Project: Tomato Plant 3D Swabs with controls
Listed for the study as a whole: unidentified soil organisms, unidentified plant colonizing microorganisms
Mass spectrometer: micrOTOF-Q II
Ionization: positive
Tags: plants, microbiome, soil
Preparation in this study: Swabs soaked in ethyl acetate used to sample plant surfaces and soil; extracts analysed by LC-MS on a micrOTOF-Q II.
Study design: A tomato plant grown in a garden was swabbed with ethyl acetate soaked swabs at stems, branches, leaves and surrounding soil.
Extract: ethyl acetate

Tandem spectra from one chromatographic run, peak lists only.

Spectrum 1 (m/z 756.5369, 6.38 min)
mz,intensity
150.1290,82
151.1327,10
246.1493,3
256.1342,4
274.1472,8
292.1585,3
302.1397,9
303.1482,3
320.1506,11
321.1537,3
360.1424,6
361.1566,3
420.1629,3
423.2014,7
454.2623,3
472.2645,27
473.2715,6
501.3179,9
514.2845,3
517.3192,3
532.2872,8
535.3268,13
584.3897,25
585.3942,13
644.4112,19
645.4129,5
646.4079,3
647.4493,29
648.4465,5
696.5193,23
697.5192,12
698.5343,5
756.5388,100

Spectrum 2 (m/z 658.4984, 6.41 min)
mz,intensity
150.1256,9
207.0610,13
225.0794,39
377.1981,32
416.2309,10
432.2321,12
434.2532,9
437.2242,11
489.3193,48
490.3271,8
544.3680,11
545.3826,7
546.3771,24
547.4014,10
549.3372,52
550.3490,12
601.4451,46
602.4525,20
656.4924,27
658.5018,100

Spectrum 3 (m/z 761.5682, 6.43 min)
mz,intensity
423.1968,6
535.3229,15
536.3259,6
647.4484,33
648.4518,20
759.5766,100
761.5775,10

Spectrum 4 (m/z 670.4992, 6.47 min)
mz,intensity
316.1200,2
334.1275,6
428.2447,2
446.2509,16
447.2601,3
558.3761,42
559.3801,12
560.3820,2
601.3592,3
602.3677,2
670.5016,100

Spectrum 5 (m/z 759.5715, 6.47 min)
mz,intensity
150.1281,5
256.1334,2
292.1565,2
311.0740,2
320.1502,5
423.1992,10
424.2001,2
472.2668,2
517.3123,4
535.3225,15
536.3227,8
584.3937,3
644.4106,3
645.4286,2
647.4485,34
648.4556,17
649.4523,4
696.5166,6
697.5514,2
756.5323,59
757.0330,43
757.5395,27
758.0314,11
759.5787,100

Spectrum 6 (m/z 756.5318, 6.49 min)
mz,intensity
150.1295,5
253.0668,1
265.1056,1
271.0875,1
320.1449,1
383.1989,1
575.4284,2
576.4470,1
584.3800,1
644.4130,1
647.4479,4
648.4608,2
696.5251,2
753.4746,1
756.5336,100

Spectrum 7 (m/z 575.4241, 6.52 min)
mz,intensity
351.1783,3
352.1836,1
463.3028,23
464.3075,7
465.3120,1
575.4312,100

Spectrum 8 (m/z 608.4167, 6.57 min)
mz,intensity
137.1149,1
150.1332,1
469.3988,1
516.5909,1
605.4047,1
608.4172,100

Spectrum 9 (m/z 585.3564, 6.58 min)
mz,intensity
250.0782,9
306.1225,12
313.1804,15
341.2097,6
342.2122,7
345.1454,10
362.1918,36
418.2491,52
419.2493,11
474.3130,100
475.3180,21
498.3971,7
530.3791,57
531.3758,15
531.5067,8
545.4772,5
582.4053,9
583.4277,4

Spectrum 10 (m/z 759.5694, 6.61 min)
mz,intensity
246.1340,8
306.1996,7
320.1176,11
341.0162,9
355.0788,7
376.2485,11
377.2433,7
403.2566,13
404.2500,8
405.2536,8
431.2577,26
432.2492,12
433.2461,6
471.3179,9
500.3547,6
515.3788,29
516.3820,24
517.3344,11
533.3149,9
535.3272,7
561.3878,6
575.4359,10
584.3940,8
600.4328,8
645.4450,48
646.4565,16
647.4492,15
648.4590,18
690.6193,7
749.5846,9
756.5324,22
757.0315,27
757.2341,9
757.5679,100
758.0485,12
759.5718,88

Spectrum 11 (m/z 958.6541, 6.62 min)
mz,intensity
226.9594,23
268.1661,37
284.1603,21
285.1147,33
296.1711,40
297.1793,28
303.1245,41
313.1184,38
314.1768,42
321.1359,35
325.1631,29
331.1115,58
342.1791,57
349.1364,35
360.1807,42
367.1349,47
406.1945,28
461.2567,36
531.2920,23
614.3681,58
615.3630,27
670.4196,29
674.3793,23
726.5018,83
727.4973,53
784.9854,21
785.5135,22
789.5656,25
838.6368,21
846.5356,31
896.6240,21
898.6262,100
899.6371,58
901.6157,23
902.6179,26
956.6360,38

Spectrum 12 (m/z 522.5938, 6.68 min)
mz,intensity
262.7652,2
270.3152,2
298.3413,3
481.3533,2
483.3936,1
519.2416,1
519.3800,1
520.4638,1
520.8474,2
522.5986,100

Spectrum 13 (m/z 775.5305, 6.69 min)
mz,intensity
221.0861,6
240.1089,6
249.0691,6
267.0918,10
268.0909,4
285.0988,10
335.2418,8
391.2725,4
463.3026,11
489.2921,6
491.2675,11
551.2752,17
589.3347,12
602.4047,4
603.3851,6
605.3993,5
639.5159,4
663.4203,23
664.4135,20
665.4373,9
703.5070,6
715.5180,9
717.5300,9
718.5217,4
719.5029,4
720.4733,5
722.8966,6
772.0506,6
772.5880,4
773.0715,8
773.5848,9
775.5306,100

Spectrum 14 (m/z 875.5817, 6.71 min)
mz,intensity
231.1022,11
241.0860,9
259.0961,14
260.1059,7
277.1108,16
278.1100,8
287.0935,23
295.1153,8
305.1066,35
306.1073,11
323.1133,62
324.1167,12
362.1609,11
419.1681,7
501.3289,8
531.2913,11
532.3093,7
588.3527,6
591.3109,12
643.4186,24
699.4888,6
700.4800,19
701.4899,15
703.4371,10
755.5457,10
756.5356,7
760.4916,7
763.4623,11
812.6121,11
813.6125,15
815.5660,44
816.5642,23
817.5913,7
872.6245,53
873.6305,31
875.5873,100

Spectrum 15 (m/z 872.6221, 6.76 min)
mz,intensity
199.0745,11
213.0998,17
231.1126,10
241.0856,14
259.0956,29
260.1085,10
261.1125,16
277.1062,19
287.0921,31
288.1508,15
305.1036,54
323.1158,54
362.1655,16
380.1721,23
476.2224,12
531.2899,10
588.3517,15
589.3344,10
591.3173,10
617.4022,16
643.4220,27
700.4875,38
701.4756,19
703.4381,24
755.5433,27
756.5273,11
759.4993,11
760.4963,14
810.5809,15
812.6002,29
813.6094,16
814.6102,10
815.5699,56
816.5639,15
870.6153,15
872.6238,100

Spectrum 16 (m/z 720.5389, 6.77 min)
mz,intensity
260.1272,24
262.1518,8
278.1428,20
279.1511,13
306.1313,8
321.1488,9
324.1458,41
340.1754,10
341.1857,7
342.1582,11
346.2676,6
384.1689,23
390.2645,6
392.2733,15
410.2933,7
411.2976,7
417.9433,8
436.2681,28
437.2710,7
451.7403,8
452.2881,8
454.2838,20
496.2927,45
497.2941,28
498.2868,9
502.3860,12
503.7755,7
548.3851,18
549.3961,9
566.3989,15
608.4131,88
609.4139,41
610.4112,13
660.5225,8
718.6855,7
720.5390,100

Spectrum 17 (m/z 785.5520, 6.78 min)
mz,intensity
645.4515,2
653.1271,2
672.4092,3
674.4822,2
781.5583,2
781.9350,3
782.1400,6
782.5616,2
783.1565,3
783.5466,7
783.8820,11
785.5550,100

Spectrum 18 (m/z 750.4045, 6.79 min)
mz,intensity
487.1786,5
631.4329,6
653.3161,5
693.3484,34
694.3548,9
695.3483,13
696.3469,5
709.3820,100
710.3839,50
711.3820,50
712.3818,11

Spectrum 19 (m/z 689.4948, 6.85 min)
mz,intensity
150.1303,2
353.1216,5
403.2642,2
409.1837,3
465.2425,9
466.2524,3
521.3110,2
577.3654,24
578.3794,10
579.3920,5
580.3948,3
590.4080,3
686.4970,2
687.5269,6
689.4941,100

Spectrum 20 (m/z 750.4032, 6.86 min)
mz,intensity
387.2044,4
441.2869,3
637.2955,5
653.3114,5
693.3503,24
694.3580,9
695.3445,13
696.3359,4
709.3759,100
710.3818,58
711.3775,56
712.3818,18

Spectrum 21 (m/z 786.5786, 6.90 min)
mz,intensity
150.1285,9
187.0801,6
189.0916,10
191.0682,6
207.1023,6
217.0894,7
251.0935,6
261.0810,11
279.0883,74
280.0898,6
297.0977,42
305.1878,6
317.1705,6
353.1579,6
393.1557,17
431.2064,8
449.2032,11
505.2758,43
506.2723,10
544.3136,6
561.3280,9
562.3380,20
565.2983,16
617.4048,70
618.3979,17
672.4489,16
673.4664,12
674.4623,36
675.4601,14
677.4269,77
678.4299,11
729.5283,100
730.5375,23
731.5237,8
784.5746,23
786.5834,99

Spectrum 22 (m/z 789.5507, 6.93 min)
mz,intensity
187.0794,4
207.1025,4
233.0865,4
235.0997,4
251.0926,4
261.0806,6
279.0884,30
280.0918,5
297.0997,11
298.0971,2
305.1731,2
353.1563,2
393.1555,3
449.2083,2
450.2030,2
505.2740,14
506.2802,4
561.3417,4
562.3381,2
565.2970,5
617.4023,28
618.4056,12
619.4100,4
621.3524,2
673.4641,2
674.4628,7
675.4691,5
677.4257,13
678.4249,7
679.4304,2
729.5264,38
730.5315,19
731.5307,6
786.5887,17
787.5892,9
789.5492,100

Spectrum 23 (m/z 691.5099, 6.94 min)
mz,intensity
150.1257,2
212.1203,3
355.1422,3
365.2361,2
403.2433,3
421.2523,1
447.2543,2
449.2520,3
465.2471,13
467.2609,9
533.3708,3
577.3698,27
578.3777,9
579.3832,28
580.3926,10
581.3862,2
666.7991,2
688.5252,3
688.9582,3
689.4994,49
691.5118,100

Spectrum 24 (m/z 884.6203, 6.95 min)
mz,intensity
150.1285,12
254.1533,6
256.1647,4
282.1472,8
284.1687,7
285.1597,4
300.1606,4
302.1736,12
310.1444,4
318.1753,5
328.1524,11
329.1566,3
346.1629,5
374.1592,21
392.1705,3
393.1635,4
445.2507,7
448.2428,4
488.2214,9
489.2125,5
544.2871,4
600.3478,35
601.3605,5
629.3967,6
656.4186,4
661.3502,3
712.4677,28
713.4842,8
714.4906,6
772.4969,8
773.5080,7
774.5522,3
824.6003,24
825.6011,12
826.6201,5
884.6230,100

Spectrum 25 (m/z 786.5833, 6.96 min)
mz,intensity
150.1287,5
161.0927,4
187.0762,6
189.0922,5
207.1009,11
217.0827,5
233.0835,11
235.0931,5
251.0902,7
261.0751,30
279.0873,81
280.0851,5
297.0995,33
317.1658,8
353.1566,10
375.1393,5
393.1435,7
449.2013,4
450.2031,6
487.2719,5
505.2706,42
560.3078,7
562.3248,14
565.2891,10
617.3976,72
618.4023,14
672.4405,8
673.4529,14
674.4623,31
675.4624,11
677.4248,34
678.4324,10
729.5276,100
730.5309,21
784.5734,24
786.5862,78

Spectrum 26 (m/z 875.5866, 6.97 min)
mz,intensity
212.1209,7
233.0756,7
239.0964,5
245.0791,18
259.0975,38
269.0807,6
277.1064,23
287.0939,37
288.1060,9
300.0567,7
305.1002,47
323.1137,100
324.1216,19
341.1094,8
344.1537,9
362.1602,7
520.3505,8
532.2856,6
535.2421,9
699.5042,10
700.4581,7
701.4669,7
703.4424,14
704.4445,7
755.5463,6
763.4539,6
815.5755,21
816.5723,14
817.6019,10
872.6093,12
873.6115,19
875.5756,45

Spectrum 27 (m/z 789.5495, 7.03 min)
mz,intensity
150.1292,3
205.0869,5
207.1006,6
233.0856,10
251.0965,9
261.0768,21
279.0889,73
280.0927,16
281.0990,3
297.1009,25
298.1064,5
305.1747,4
335.2144,3
353.1607,6
361.2322,6
393.1504,5
417.3020,3
449.2087,4
505.2804,17
506.2793,5
548.3974,4
561.3422,3
565.2927,3
617.4033,26
618.4151,9
619.4012,4
674.4655,5
675.4726,3
677.4297,16
678.4395,6
729.5311,37
730.5372,21
731.5394,5
786.5825,14
787.5920,11
789.5530,100

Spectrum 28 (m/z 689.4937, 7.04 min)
mz,intensity
150.1322,3
353.1346,4
391.2053,2
447.2435,2
448.2528,3
459.3339,2
465.2491,25
466.2490,4
467.2596,4
534.3575,2
535.3409,3
564.7063,2
577.3727,39
578.3745,16
579.3815,7
580.3857,2
621.5148,2
633.4416,3
667.4614,3
668.1089,2
686.5134,2
687.5356,2
689.4965,100

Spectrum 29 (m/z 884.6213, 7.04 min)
mz,intensity
134.9959,6
254.1505,4
256.1772,15
282.1477,7
300.1664,17
301.1574,6
302.1819,9
318.1680,4
328.1767,5
346.1714,16
356.1522,5
357.1535,8
364.2051,6
374.1613,16
375.1821,7
392.1694,7
400.2458,5
445.2658,5
488.2203,13
489.2333,6
526.2752,7
544.2816,17
600.3506,47
601.3577,18
656.4357,5
712.4755,55
713.4919,17
714.4791,12
772.4960,24
773.4993,12
774.5505,5
824.6006,45
825.6091,29
826.6329,13
829.6145,6
884.6270,100

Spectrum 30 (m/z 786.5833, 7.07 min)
mz,intensity
187.0782,8
189.0965,5
205.0871,6
215.0735,7
217.0819,8
233.0818,25
235.0981,7
251.0968,18
261.0814,25
269.1066,9
279.0887,100
280.0869,6
297.1017,62
305.1697,6
353.1639,8
361.2375,9
417.2938,9
421.2715,7
487.2606,9
488.2742,7
491.2226,11
505.2794,14
543.3413,6
547.2922,6
562.3362,8
617.4020,56
618.4100,8
672.4368,8
673.4655,8
674.4718,12
677.4304,39
678.4272,5
729.5289,75
730.5322,12
784.5841,10
786.5790,27

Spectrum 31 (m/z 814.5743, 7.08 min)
mz,intensity
150.1284,8
151.1307,2
730.3896,2
812.6439,2
814.5729,100

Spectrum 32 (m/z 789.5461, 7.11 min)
mz,intensity
187.0720,4
205.0845,9
215.0763,3
233.0819,14
235.0938,3
251.0909,15
261.0784,14
262.0939,3
279.0875,95
280.0895,11
289.1395,5
297.0967,55
298.0976,6
353.1623,4
361.2407,6
375.1489,5
391.2768,4
417.3037,5
436.2523,4
465.2953,3
477.3168,4
505.2781,15
506.2802,6
548.3922,3
562.3525,4
565.3013,6
617.3988,22
618.4147,4
673.4734,3
677.4357,12
678.4290,9
729.5273,36
730.5318,22
786.5908,4
787.5549,4
789.5497,100

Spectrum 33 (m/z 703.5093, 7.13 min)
mz,intensity
226.9568,2
295.9385,1
323.1629,1
367.1385,1
413.2655,1
461.2525,2
479.2601,10
480.2673,6
535.3279,2
591.3863,35
592.3928,14
593.3870,2
647.4486,2
703.5136,100

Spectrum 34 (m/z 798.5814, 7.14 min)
mz,intensity
150.1310,15
444.1968,11
445.2158,2
462.2079,10
500.2561,4
501.2402,2
518.2648,6
522.2563,3
556.3252,6
574.3330,30
575.3370,9
581.3836,3
630.4030,3
631.3842,2
686.4628,20
687.4717,16
688.4631,7
795.5787,4
796.5922,3
798.5867,100

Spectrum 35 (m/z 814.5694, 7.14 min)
mz,intensity
150.1286,25
814.5729,100

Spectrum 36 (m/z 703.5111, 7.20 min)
mz,intensity
286.1431,1
304.1594,2
322.1690,2
349.1246,2
367.1362,2
434.2893,1
461.2546,1
462.2740,2
479.2607,11
480.2697,3
517.3113,1
591.3868,31
592.3904,11
593.3924,2
703.5148,100

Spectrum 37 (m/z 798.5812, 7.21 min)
mz,intensity
150.1315,4
390.1295,2
444.2051,3
445.2086,4
462.2104,6
487.3430,2
500.2596,2
519.2948,2
552.3809,3
556.3049,2
574.3407,14
575.3409,8
576.3345,2
612.3911,3
630.3829,2
686.4614,26
687.4652,11
688.4669,5
795.6392,2
798.5804,100

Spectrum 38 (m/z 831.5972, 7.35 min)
mz,intensity
150.1284,11
164.1427,71
165.1514,19
167.1516,6
449.2003,5
477.2056,5
478.2097,4
589.3506,9
590.3427,5
607.3304,15
608.3266,8
685.4428,4
701.4619,4
719.4669,33
720.4724,17
721.4752,8
801.0836,6
829.6078,11
830.0906,8
831.5963,100

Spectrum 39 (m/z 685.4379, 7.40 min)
mz,intensity
685.4370,100

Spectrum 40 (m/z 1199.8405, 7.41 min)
mz,intensity
537.3954,100
538.3974,30
539.3962,9
685.4373,38
686.4382,16
687.4396,4
